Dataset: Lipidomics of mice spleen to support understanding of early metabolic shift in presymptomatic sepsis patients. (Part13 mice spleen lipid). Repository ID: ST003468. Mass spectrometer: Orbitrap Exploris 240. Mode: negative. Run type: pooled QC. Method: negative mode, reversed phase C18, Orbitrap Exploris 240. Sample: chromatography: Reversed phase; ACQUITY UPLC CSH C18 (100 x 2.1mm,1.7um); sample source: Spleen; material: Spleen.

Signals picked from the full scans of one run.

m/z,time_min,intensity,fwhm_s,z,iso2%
746.553,5.31,2.9e5,5,-,-
227.494,5.31,2.3e5,6,-,-
632.494,5.31,2.1e5,5,-,-
828.096,5.31,2.1e5,5,-,-
653.087,5.32,9.8e5,5,1,55
876.038,5.32,6.6e5,7,1,-
744.051,5.32,6.5e5,5,-,-
866.007,5.32,5.6e5,5,-,-
894.008,5.32,3.4e5,5,-,-
828.153,5.32,3.1e5,6,-,-
835.110,5.32,2.8e5,6,-,-
201.071,5.32,2.6e5,7,-,-
815.141,5.33,7.0e5,7,-,-
785.111,5.33,6.9e5,6,1,-
656.086,5.33,2.7e5,5,-,-
235.926,5.34,3.2e5,77,-,-
839.506,5.34,2.7e5,5,-,-
907.129,5.36,2.2e5,5,-,-
808.037,5.37,2.4e5,16,-,-
848.545,5.37,2.4e5,12,1,-
806.497,5.38,1.2e6,7,1,20
934.080,5.38,2.7e5,5,1,83
949.160,5.38,2.4e5,5,-,-
898.559,5.39,9.9e5,7,1,20
729.178,5.39,7.1e5,11,1,48
924.057,5.39,3.6e5,7,1,90
950.161,5.39,2.5e5,5,1,-
906.132,5.39,1.9e5,5,-,-
656.068,5.39,1.9e5,5,-,-
830.104,5.40,2.0e5,8,-,-
818.030,5.42,3.3e5,7,1,-
820.070,5.42,3.0e5,11,-,-
655.066,5.42,2.2e5,5,-,-
856.181,5.42,2.2e5,5,-,-
1007.148,5.43,1.4e6,6,1,101
842.127,5.43,1.1e6,6,1,51
929.132,5.43,1.1e6,6,1,105
956.151,5.43,1.0e6,6,1,76
1028.049,5.43,9.4e5,7,1,101
785.180,5.43,5.2e5,6,1,61
1438.302,5.43,4.6e5,5,1,-
939.160,5.43,4.0e5,4,1,76
846.155,5.43,3.3e5,6,1,77
741.213,5.43,3.2e5,5,1,-
874.051,5.43,3.1e5,7,1,-
1038.077,5.43,3.0e5,7,1,91
845.076,5.43,2.8e5,7,1,-
872.053,5.43,2.7e5,7,1,-
249.978,5.43,2.4e5,77,-,-
857.181,5.43,2.3e5,5,1,35
827.226,5.43,2.0e5,6,1,49
952.140,5.43,1.9e5,6,-,-
223.028,5.44,1.0e6,6,-,-
1020.018,5.44,8.7e5,6,1,59
297.047,5.44,8.0e5,5,-,-
1018.020,5.44,6.9e5,6,1,-
876.151,5.44,4.8e5,6,1,51
1419.377,5.44,2.2e5,6,1,97
1448.329,5.44,2.2e5,5,1,-
795.166,5.44,2.0e5,6,1,-
793.169,5.44,1.9e5,5,-,-
814.040,5.45,1.8e6,7,1,61
812.041,5.45,1.4e6,7,1,-
371.066,5.45,2.8e5,6,-,-
850.111,5.45,2.4e5,6,1,43
849.113,5.46,2.5e5,7,-,-
847.075,5.46,2.2e5,7,-,-
821.072,5.46,1.9e5,11,-,-
882.053,5.47,3.7e5,7,1,-
818.069,5.50,2.0e5,7,-,-
955.122,5.54,4.0e5,9,1,-
832.513,5.55,5.4e5,7,1,-
833.035,5.55,4.9e5,6,1,84
901.038,5.55,4.0e5,6,1,59
925.505,5.55,3.3e5,5,1,-
671.099,5.55,2.8e5,6,1,44
987.476,5.55,2.0e5,6,1,-
789.144,5.56,1.1e6,5,1,56
815.139,5.56,5.4e5,5,1,59
876.038,5.56,4.6e5,7,-,-
902.113,5.56,4.4e5,7,-,-
798.529,5.56,4.3e5,7,1,14
877.038,5.56,4.2e5,5,-,-
928.014,5.56,3.9e5,5,1,82
831.112,5.56,3.9e5,6,-,-
203.087,5.56,3.8e5,7,-,-
891.008,5.56,3.8e5,5,1,101
896.084,5.56,3.2e5,12,1,-
938.043,5.56,2.5e5,5,1,69
802.121,5.56,2.3e5,5,-,-
811.128,5.57,3.4e5,5,1,37
866.008,5.57,2.9e5,6,1,-
895.008,5.57,2.1e5,5,-,-
1487.283,5.57,2.0e5,4,1,-
654.088,5.57,1.9e5,3,1,-
903.113,5.58,4.3e5,7,1,40
341.049,5.62,2.7e5,38,-,-
884.054,5.64,6.0e5,28,-,-
205.840,5.64,3.4e5,48,-,-
207.837,5.64,3.3e5,45,-,-
882.060,5.65,3.7e5,12,1,-
1020.018,5.67,1.2e6,7,1,57
1018.020,5.67,8.8e5,9,1,-
221.842,5.67,4.3e5,39,-,-
983.051,5.67,2.1e5,7,-,-
877.154,5.67,2.0e5,9,-,-
1038.077,5.68,1.0e6,6,1,80
929.132,5.68,7.1e5,9,1,-
1066.025,5.68,2.5e5,5,1,67
985.049,5.68,2.1e5,7,1,60
1007.148,5.69,1.6e6,7,1,-
956.153,5.69,9.9e5,6,1,86
932.130,5.69,5.1e5,9,-,-
849.111,5.69,4.2e5,6,1,59
215.868,5.69,2.5e5,38,-,-
1055.129,5.70,2.6e5,6,1,73
951.522,5.70,2.4e5,7,1,-
255.822,5.70,1.9e5,37,-,-
219.845,5.71,6.2e5,35,-,-
221.025,5.71,2.8e5,46,-,-
833.518,5.73,4.5e5,6,1,17
760.492,5.73,3.2e5,7,1,20
779.115,5.74,6.0e5,5,1,87
869.004,5.74,3.2e5,7,-,-
493.242,5.74,2.4e5,45,-,-
806.138,5.74,2.4e5,3,1,69
782.497,5.75,1.7e6,7,1,15
848.040,5.75,1.5e6,6,1,85
789.144,5.75,1.4e6,5,1,65
857.131,5.75,1.3e6,5,1,-
874.560,5.75,1.3e6,13,1,17
824.544,5.75,1.3e6,8,1,14
860.112,5.75,6.0e5,7,1,62
870.001,5.75,5.1e5,7,1,54
810.507,5.75,4.7e5,7,1,19
821.533,5.75,3.3e5,7,1,-
801.120,5.75,3.1e5,6,-,-
802.121,5.75,2.7e5,6,-,-
797.533,5.75,2.5e5,7,-,-
898.025,5.75,2.2e5,5,1,72
838.011,5.76,1.5e6,7,1,-
774.529,5.76,7.7e5,8,1,12
858.069,5.76,5.2e5,5,1,34
747.116,5.76,4.5e5,4,1,31
919.075,5.76,3.5e5,6,1,65
864.091,5.76,2.4e5,5,1,47
917.097,5.76,2.1e5,5,1,-
840.009,5.77,1.7e6,7,1,44
863.162,5.77,1.5e6,5,1,75
817.158,5.77,9.3e5,5,1,63
952.051,5.77,5.8e5,5,1,93
256.955,5.77,4.5e5,48,-,-
855.132,5.77,3.7e5,5,1,-
727.107,5.77,3.6e5,6,1,59
937.998,5.77,3.5e5,6,1,92
655.067,5.77,3.3e5,5,1,46
853.135,5.77,3.2e5,5,1,-
827.983,5.77,3.1e5,7,1,-
880.152,5.77,2.8e5,5,1,65
948.025,5.77,2.3e5,6,1,44
990.028,5.77,2.2e5,6,1,60
944.020,5.79,5.3e5,5,1,54
979.130,5.79,4.9e5,5,1,69
829.980,5.79,4.2e5,7,1,59
943.023,5.79,3.3e5,5,-,-
942.021,5.79,2.8e5,6,-,-
962.081,5.79,2.0e5,6,1,97
299.002,5.80,2.2e5,25,-,-
988.030,5.80,1.9e5,7,1,-
952.139,5.82,3.2e5,8,-,-
877.147,5.82,3.0e5,8,-,-
1038.077,5.83,1.3e6,7,1,74
1055.129,5.83,2.3e5,6,1,-
1066.026,5.83,2.0e5,7,1,74
1018.020,5.84,1.9e6,7,1,-
929.132,5.84,1.6e6,8,1,102
956.151,5.84,1.4e6,7,1,74
849.111,5.84,6.5e5,6,1,70
935.126,5.84,3.5e5,9,1,43
983.052,5.84,2.9e5,6,1,104
965.156,5.84,2.4e5,6,1,82
1026.061,5.85,1.9e5,6,1,-
821.115,5.86,2.0e5,7,-,-
733.549,5.87,3.8e5,7,1,-
741.154,5.87,2.5e5,5,1,-
778.044,5.88,1.9e6,6,1,-
788.073,5.88,1.3e6,5,1,75
770.013,5.88,6.9e5,5,1,60
768.015,5.88,5.6e5,5,1,-
798.101,5.88,3.4e5,5,1,51
892.086,5.91,6.6e5,10,1,79
859.534,5.91,6.3e5,8,1,17
896.085,5.91,2.1e5,10,-,-
808.513,5.92,6.9e5,11,1,19
939.161,5.93,1.1e6,7,1,85
758.497,5.96,6.9e5,7,1,-
905.111,5.96,3.6e5,7,1,59
928.016,5.96,3.2e5,7,-,-
902.112,5.96,2.9e5,10,-,-
904.114,5.96,2.9e5,11,-,-
